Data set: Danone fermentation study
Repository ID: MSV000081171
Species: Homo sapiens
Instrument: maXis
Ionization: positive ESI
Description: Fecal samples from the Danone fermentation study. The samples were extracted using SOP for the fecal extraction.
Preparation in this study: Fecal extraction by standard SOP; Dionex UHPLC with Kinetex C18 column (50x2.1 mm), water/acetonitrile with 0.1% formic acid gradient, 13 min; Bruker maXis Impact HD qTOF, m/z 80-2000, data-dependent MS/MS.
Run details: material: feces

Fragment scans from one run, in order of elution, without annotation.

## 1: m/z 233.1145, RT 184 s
233.1151 100
223.0480 14
220.0918 18
216.0305 26
198.0364 14
196.1320 11
190.9586 11
188.0753 10
187.9663 8
185.0808 11
174.9937 9
163.0822 14
150.9360 8
149.1760 10
135.0814 11
105.0358 10
99.0324 7
84.0804 9

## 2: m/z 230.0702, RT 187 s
230.0706 100
225.0628 9
215.0233 28
212.1015 3
211.0949 3
207.0526 5
198.0146 5
197.0130 18
181.0364 11
178.9998 12
163.0247 8
160.9918 6
150.0624 13
149.0597 14
106.0375 7
105.0688 2
105.0334 48
77.0391 4

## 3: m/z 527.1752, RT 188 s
525.1695 6
343.1054 12
325.0941 6
199.0583 13
186.0790 3
185.0830 16
182.0518 11
181.0490 100
153.0554 4
140.0445 5

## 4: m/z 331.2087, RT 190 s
331.2098 100
329.1945 17
329.0940 4
300.1903 6
255.1125 5
228.1048 5
221.0687 4
219.0916 4
211.1392 4
179.0334 4
175.0778 5
150.0600 8
149.0598 78
143.0423 4
125.0615 5
124.0749 4
105.0344 6
99.0390 4

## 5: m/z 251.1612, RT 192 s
251.1627 100
247.0907 2
226.1133 2
214.0865 1
213.0925 2
205.1192 2
204.0658 2
187.1428 2
170.1176 2
151.1043 2
139.0767 2
135.1054 2
113.0599 2
109.0688 3
98.1079 2
97.0631 1
88.0395 1
84.9620 2

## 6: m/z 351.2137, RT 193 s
351.2124 100
349.1620 6
335.2328 5
333.2077 4
295.1349 3
287.2017 2
271.1956 2
230.1897 2
224.0913 3
215.0452 3
197.0145 2
195.0977 2
193.0626 2
182.0880 3
175.0740 2
169.0493 3
166.0735 2
83.0684 2

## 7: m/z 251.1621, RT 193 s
251.1605 100
249.1040 7
247.0617 8
235.1277 7
232.1334 8
219.0745 9
213.1460 8
210.1692 11
205.1334 11
201.1218 10
193.0854 9
191.1026 8
179.0706 9
167.0276 7
143.0563 9
112.0885 13
97.0272 7
84.0804 9

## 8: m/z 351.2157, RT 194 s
351.2129 100
349.1973 21
349.1603 11
335.1070 6
333.3102 6
333.2051 8
308.1261 5
297.1817 5
293.1746 6
275.9557 7
246.1270 5
235.0909 14
212.7697 7
195.1005 6
160.9566 5
122.0615 7
116.0626 5
98.9764 5

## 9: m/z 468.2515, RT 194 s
468.2464 100
345.1831 26
344.1746 98
343.1660 12
343.1481 9
342.1255 8
286.1602 8
285.1562 46
283.0298 7
270.1382 14
225.1349 13
223.1722 7
212.1337 9
211.1236 9
204.0881 7
167.0708 7
164.0713 7
115.0295 7

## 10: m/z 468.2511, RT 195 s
468.2524 100
466.2437 9
465.3130 8
375.1693 8
345.1790 32
345.0576 9
344.1768 50
343.1620 11
322.2939 9
285.1598 14
274.1408 10
270.1292 11
251.1226 8
228.1527 8
224.1274 9
211.1213 9
177.1155 13
77.1122 10

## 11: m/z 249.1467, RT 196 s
249.1489 100
236.0672 5
234.9849 7
230.0849 6
222.1508 5
217.1822 7
204.1029 6
190.0824 6
188.0790 6
180.0266 5
179.0589 5
174.0292 7
161.0475 5
148.0316 7
132.0444 6
116.0126 6
113.0334 5
107.0839 5

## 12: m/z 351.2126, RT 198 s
351.2137 100
349.1965 13
346.1295 5
339.0334 5
336.1324 5
306.0997 5
293.1237 5
285.1426 5
284.1685 5
279.1061 6
276.1014 5
265.3154 5
240.0999 5
236.0950 6
235.0957 8
233.0786 6
210.0788 5
116.0584 5

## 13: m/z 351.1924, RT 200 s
349.2028 20
349.1681 9
335.1797 6
317.1681 5
283.1635 5
277.2193 7
228.0581 5
216.1079 5
199.1205 5
183.0852 13
182.0823 100
182.0493 6
164.0726 46
164.0409 6
136.0738 27
124.0743 13
105.0326 7
79.0603 6

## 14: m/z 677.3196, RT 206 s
677.3245 12
659.3153 7
633.2344 6
605.3433 13
489.3080 6
480.2544 15
383.1550 8
366.1377 9
365.1900 10
365.1365 100
363.1791 7
357.1816 11
356.1716 6
355.1711 17
338.1023 13
337.1037 56
307.7679 5
244.0986 5

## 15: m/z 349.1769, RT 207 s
304.1442 21
303.1375 100
286.1285 13
285.1191 19
266.0884 11
258.1424 14
257.1303 80
230.1363 13
229.1321 33
212.1058 13
207.0995 13
193.0969 11
190.1309 15
186.0842 10
181.1412 11
149.0650 12
139.0474 12
110.9701 12

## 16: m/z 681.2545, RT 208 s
681.2506 17
679.3729 7
679.3326 9
678.3311 7
607.3481 10
584.3436 6
515.0693 6
493.0972 6
383.1630 7
368.2182 9
367.1375 8
366.1368 14
365.1959 5
365.1357 100
357.1815 5
351.2123 6
338.1110 15
337.1058 67

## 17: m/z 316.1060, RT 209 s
316.1094 11
150.0619 11
149.0594 100
105.0323 8

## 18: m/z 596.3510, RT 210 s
596.3550 8
594.3345 39
593.3309 100
470.2635 16
469.2544 12
468.2484 11
346.1821 7
345.1749 51
344.1704 92
343.1648 71
286.1629 5
285.1587 15
272.1469 5
271.1421 5
270.1338 6
211.1234 9
184.0726 12
166.0862 4

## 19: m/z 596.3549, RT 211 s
596.3564 12
594.3362 38
594.2626 5
593.3310 87
471.2632 5
470.2624 16
469.2527 16
468.2483 12
346.1734 6
345.1735 44
344.1719 100
343.1643 48
337.1011 5
307.1695 5
285.1587 15
212.1292 5
210.1173 4
166.0910 5

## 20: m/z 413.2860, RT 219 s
413.2880 100
411.3010 12
411.2549 21
411.1494 10
377.2472 12
343.1060 12
341.2128 11
323.1098 10
296.1346 10
293.2143 16
239.9877 10
227.0936 10
205.1264 14
183.0780 10
179.0680 10
173.1063 11
155.0911 11
153.0680 10

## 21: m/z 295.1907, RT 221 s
293.2311 45
293.1754 81
277.2200 82
277.1762 74
241.1632 51
237.1012 69
221.2075 64
214.8861 41
210.1230 52
209.1187 100
197.1384 40
167.0733 43
159.0795 45
155.1043 59
152.8265 47
135.0807 56
127.1068 44
97.0629 42

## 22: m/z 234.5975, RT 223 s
233.0780 100
229.1008 4
223.1271 10
219.0745 4
217.1911 4
214.1232 5
213.0603 6
210.0990 6
201.0983 5
173.1317 5
171.0454 5
161.0497 5
150.0803 4
148.0901 5
135.0805 7
105.0360 5
86.0238 5
83.0909 7

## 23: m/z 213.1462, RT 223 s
213.1461 100
195.1130 6
193.1621 7
192.0732 6
185.0382 5
166.0732 5
166.0517 7
144.1414 6
141.0880 6
137.0603 7
136.1153 6
135.1142 9
134.1046 13
132.0846 6
110.0591 8
105.0306 8
100.0479 12
84.0807 6

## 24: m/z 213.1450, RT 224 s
213.1464 100
203.0562 8
196.0995 11
188.0686 10
175.0268 8
173.0861 12
165.9732 7
154.1293 7
150.0600 7
149.0571 6
137.0986 12
136.1185 14
135.1106 8
130.0837 18
130.0446 10
123.1173 7
105.0329 34
99.0432 10

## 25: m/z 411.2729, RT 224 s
411.2715 100
409.2064 6
393.2039 7
393.0904 6
378.2595 5
377.3019 7
375.2554 6
371.0205 6
351.2464 7
223.1538 5
175.1208 7
170.0595 5
157.0873 6
154.0921 6
151.1089 6
133.1001 12
129.0861 5
125.0260 5

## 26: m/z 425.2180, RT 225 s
425.2134 100
423.2761 10
423.2330 28
423.2035 27
406.2613 9
406.2163 10
405.2720 22
389.2632 9
358.1289 9
309.2263 12
300.1839 19
283.1595 9
259.1303 9
244.0967 9
231.1514 10
214.0838 10
114.0908 9
95.0885 12

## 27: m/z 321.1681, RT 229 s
321.1671 100
301.1532 9
285.8925 6
273.1537 5
272.1635 6
258.0780 5
249.0855 5
243.1541 8
237.1328 6
234.1402 6
229.1102 7
226.1667 5
222.0306 5
182.9913 7
125.1016 6
123.0429 7
107.0491 6
105.0341 5

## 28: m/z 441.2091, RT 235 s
441.2136 100
439.2274 17
438.2876 14
425.3064 19
356.0890 15
355.1867 12
309.1210 12
294.1222 12
285.0918 16
265.1288 12
233.1830 11
233.0750 12
218.0790 13
214.9148 11
211.0907 23
189.0578 11
123.0934 11
117.0923 11

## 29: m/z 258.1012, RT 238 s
258.1041 85
240.1327 39
239.1294 25
233.1176 24
215.0254 62
213.0905 28
178.9958 15
165.0518 30
164.0799 59
163.0746 59
149.0587 100
137.0572 15
130.0793 16
121.0619 42
119.0466 30
118.0962 24
117.0937 21
105.0318 31

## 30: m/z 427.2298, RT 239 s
427.2333 100
425.2487 8
409.2528 7
391.1870 7
361.1707 6
313.0670 6
267.1231 8
267.0727 6
252.1439 6
245.1203 6
227.1230 6
217.1368 7
211.0987 11
176.1374 6
172.0861 6
125.0957 11
125.0312 6
99.0804 6

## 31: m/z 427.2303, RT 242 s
427.2325 100
425.3096 4
425.2560 14
425.2288 14
425.1555 3
412.3255 4
387.2043 4
369.2011 4
366.0563 5
352.1862 3
331.1925 4
285.1644 3
281.1255 4
272.1627 4
229.0931 3
198.9912 3
181.1615 4
155.1064 3

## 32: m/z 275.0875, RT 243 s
275.0886 100
257.1424 4
254.9577 6
245.1466 6
244.1388 5
235.1390 6
229.1302 4
199.0998 6
175.0709 4
171.8134 6
153.0909 5
153.0240 5
146.0822 4
117.0710 4
110.1032 4
99.0837 7
87.0414 5

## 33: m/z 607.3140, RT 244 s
607.3193 54
605.2988 9
481.2265 6
480.2086 11
357.1498 14
338.1100 8
305.1523 6
293.1867 10
292.1723 15
291.1683 55
273.1582 12
252.1325 5
229.1205 5
180.1093 6
167.0895 9
166.0860 100
149.0787 9
148.0751 47

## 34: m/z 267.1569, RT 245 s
267.1553 100
254.9142 4
250.2213 3
248.2042 9
227.0424 4
226.0596 5
226.0201 4
219.1410 4
216.1096 3
215.1182 4
195.0702 3
177.1384 2
168.1017 7
155.1123 3
130.0620 4
125.1283 4
123.0783 5
105.0693 3

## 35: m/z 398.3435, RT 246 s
398.3413 100
396.2917 8
378.2778 3
345.0306 2
338.2778 3
337.1035 4
293.2043 2
264.1780 2
246.1209 3
245.1206 8
238.1828 2
209.0559 2
179.0467 2
175.0384 9
145.0641 2
123.0470 2
121.0668 2
105.0703 2

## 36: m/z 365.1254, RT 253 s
363.2105 100
363.1591 17
345.1566 15
329.2446 11
271.1310 14
223.1476 11
220.1577 12
220.1117 12
205.0722 12
175.0687 11
174.0719 14
155.1155 12
140.0361 11
136.0812 16
131.9151 17
126.0884 19
97.0649 13
79.0496 19

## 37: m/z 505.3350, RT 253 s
505.3376 100
503.2983 6
503.2616 8
475.3360 5
455.1790 8
425.1795 5
319.1837 5
306.8626 5
301.1805 5
296.1667 5
279.1586 9
270.2030 5
270.0707 5
261.1069 8
237.0309 5
207.1350 5
99.0437 6
97.0644 5

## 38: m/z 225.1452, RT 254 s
225.1470 100
221.0974 7
211.1055 14
209.0621 12
208.0828 10
200.9710 7
183.0915 13
167.1038 7
166.0511 7
161.9999 7
161.8372 11
154.0022 9
152.1298 9
152.0629 11
127.0093 7
112.1112 8
105.0429 7
97.9905 8

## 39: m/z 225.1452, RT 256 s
225.1451 100
223.0765 4
214.1368 6
209.1528 5
207.1364 6
206.1113 4
203.1119 10
193.1057 8
192.0907 5
180.1359 6
173.1051 4
163.0220 4
138.0872 5
137.0955 7
133.1011 4
132.0642 6
99.0416 7
85.0292 8

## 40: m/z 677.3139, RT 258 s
675.3825 6
675.2769 11
640.7401 6
516.2139 6
505.6533 6
387.1515 10
385.1738 7
366.1374 25
365.1357 100
360.1505 6
337.1043 60
315.1731 6
301.1585 11
271.1752 6
220.9882 5
145.0560 6
124.0435 6
90.9805 5

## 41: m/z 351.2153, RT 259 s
351.2137 100
349.2060 20
349.1408 5
335.2193 4
332.1717 4
306.8719 5
303.2469 5
277.2376 5
207.1040 6
180.0682 4
149.0996 4
139.0736 4
131.0882 4
127.0585 5
125.1229 5
110.1046 5
100.0859 4
99.0832 5

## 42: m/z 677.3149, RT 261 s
677.3165 19
675.3784 6
466.2282 7
387.1609 10
366.1386 21
365.1343 100
365.0228 6
338.1157 10
337.1025 49
324.1396 5
315.1935 6
315.1645 5
301.1570 11
300.1188 5
299.1387 6
293.1419 5
241.0808 6
233.1137 5

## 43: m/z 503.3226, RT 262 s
501.3177 78
501.2460 74
466.2237 65
439.1819 86
410.2504 65
377.1185 100
329.1091 65
305.1568 59
299.0002 69
266.0028 67
249.1608 80
228.0732 53
203.0727 63
194.0794 69
125.1005 84
121.0637 84
121.0494 57
81.0687 59

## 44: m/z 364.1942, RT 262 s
364.1896 100
362.2368 19
347.1852 12
346.1888 65
339.0487 14
277.1656 13
275.1449 14
259.1981 10
254.0887 12
241.1795 19
234.0543 13
213.1660 19
195.0864 11
144.0567 11
143.0755 12
99.0797 16
96.0875 10
85.1040 12

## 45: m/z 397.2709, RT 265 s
397.2682 100
395.2702 12
395.2090 9
370.9545 6
357.2742 9
350.1277 6
332.3350 8
329.1349 6
256.1263 8
234.0858 8
189.1585 7
169.1180 9
155.0688 6
133.0648 6
123.0789 6
109.0998 6
99.0481 10
97.0903 6

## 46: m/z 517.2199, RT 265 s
515.3353 11
515.2250 6
507.5318 10
497.2444 7
480.3338 6
479.2696 7
478.3307 6
434.0834 8
355.1157 6
291.0789 6
286.0605 7
259.2168 8
243.0702 6
208.0694 6
164.0652 6
144.9319 9
142.9384 100
142.9119 13

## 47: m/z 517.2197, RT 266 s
517.2198 67
515.2917 6
514.3642 3
514.2990 5
507.4898 4
505.7426 4
459.7930 4
428.3040 4
397.2717 10
377.1917 4
321.1765 6
255.0975 5
229.1872 4
201.1616 4
148.1117 3
147.1197 6
142.9391 100
122.1070 4

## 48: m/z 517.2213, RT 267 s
517.2205 35
515.3037 5
515.2591 10
474.2693 4
454.7469 4
398.2662 3
397.2747 7
361.1916 3
358.1947 3
244.0587 3
189.1028 3
181.1250 3
142.9402 100
142.0222 5
129.0469 3
109.1001 3

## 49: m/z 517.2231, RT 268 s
517.2172 75
515.3733 6
515.3030 9
514.3624 7
499.3074 5
472.1578 6
471.2095 5
415.1545 6
397.2687 35
358.2935 6
347.1692 5
337.1064 6
273.1233 5
261.1175 8
235.1190 5
160.9498 6
160.0919 7
142.9391 100

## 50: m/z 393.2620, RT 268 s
393.2593 100
391.2752 7
391.2181 8
390.6586 3
377.2806 4
375.2030 3
357.2814 19
356.2668 6
355.2639 7
342.8629 4
334.2135 4
243.2145 5
187.0804 4
173.1249 4
155.0709 6
145.1025 4
95.0852 5
75.0470 4

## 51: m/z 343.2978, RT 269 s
343.2961 10
331.1588 4
288.1319 4
282.8662 3
245.2102 4
241.2341 12
240.2323 100
190.1228 3
187.1195 6
183.1688 3
169.1297 4
163.0739 94
150.0966 3
145.0996 4
125.0930 3
105.0356 19
103.0389 3
97.9924 5

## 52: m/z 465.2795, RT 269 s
465.2817 100
463.7108 4
463.2682 9
463.2339 5
463.1970 5
431.1595 5
430.3043 5
395.7123 5
367.1620 4
363.2554 18
348.2506 4
321.1321 8
301.0801 6
281.1065 4
173.8919 4
160.0585 5
137.0910 5
109.1003 4

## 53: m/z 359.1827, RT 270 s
359.1814 22
357.2805 100
339.2702 13
243.2089 16
222.1539 9
219.1474 12
216.1815 11
201.1578 14
195.1412 11
181.1224 10
175.1469 15
173.1325 9
163.0741 33
153.0883 10
147.1151 12
133.1038 13
107.0877 11
105.0710 10

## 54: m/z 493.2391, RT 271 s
493.2379 100
491.3186 20
491.2871 9
461.9677 10
441.1864 11
397.2743 12
393.2570 12
386.1488 9
379.1388 10
357.2823 11
301.2178 11
275.1554 8
250.2042 10
249.1082 16
235.0997 9
215.0586 9
173.1352 9
160.0878 10

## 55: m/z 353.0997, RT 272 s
353.1023 100
351.2135 8
315.2320 6
302.0331 6
301.0728 5
272.1526 6
257.0877 5
225.1230 9
220.1333 6
214.0573 9
179.1092 5
135.1152 5
133.0751 5
121.1033 5
121.0630 7
99.0761 5
95.0490 6
91.0538 5

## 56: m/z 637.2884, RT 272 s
637.2807 100
635.1777 7
634.3325 9
634.2603 8
429.1651 17
415.2370 8
413.1668 10
397.2653 8
364.2540 9
353.0941 10
329.1518 14
302.1584 20
301.1535 61
300.1417 7
288.1554 11
283.1451 7
282.1483 8
207.1123 8

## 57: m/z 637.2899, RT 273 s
637.2867 100
635.3796 21
634.3405 27
577.1907 11
567.3456 12
496.2647 11
473.2343 11
431.1786 24
429.1755 14
365.1373 12
356.1353 10
337.1042 17
301.1540 82
288.1445 12
285.1233 13
267.1519 10
257.1284 17
256.1575 10

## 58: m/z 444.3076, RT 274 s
444.3084 59
426.3097 14
409.2882 11
327.2259 100
313.1924 10
303.1641 10
301.2497 22
278.2413 10
255.2451 18
234.0893 10
233.0735 15
187.1087 28
179.0761 15
157.0803 10
129.0522 10
123.0968 10
107.0746 11
99.0986 12

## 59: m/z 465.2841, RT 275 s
465.2815 100
463.2429 10
463.1896 12
450.3218 8
403.2509 7
373.2307 8
363.2476 8
350.2159 9
349.2164 15
323.2291 16
322.0424 7
295.1539 8
225.1588 7
224.1469 7
195.0577 8
183.0683 8
161.0950 7
117.0515 7

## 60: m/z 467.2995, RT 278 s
467.2954 100
465.3338 6
465.2781 43
450.3106 4
447.3133 13
429.3568 4
408.2970 4
407.2644 6
405.2506 5
400.6838 4
393.2068 5
373.2755 6
363.2533 11
337.2450 4
322.1611 4
261.1045 4
218.0977 5
155.0921 4
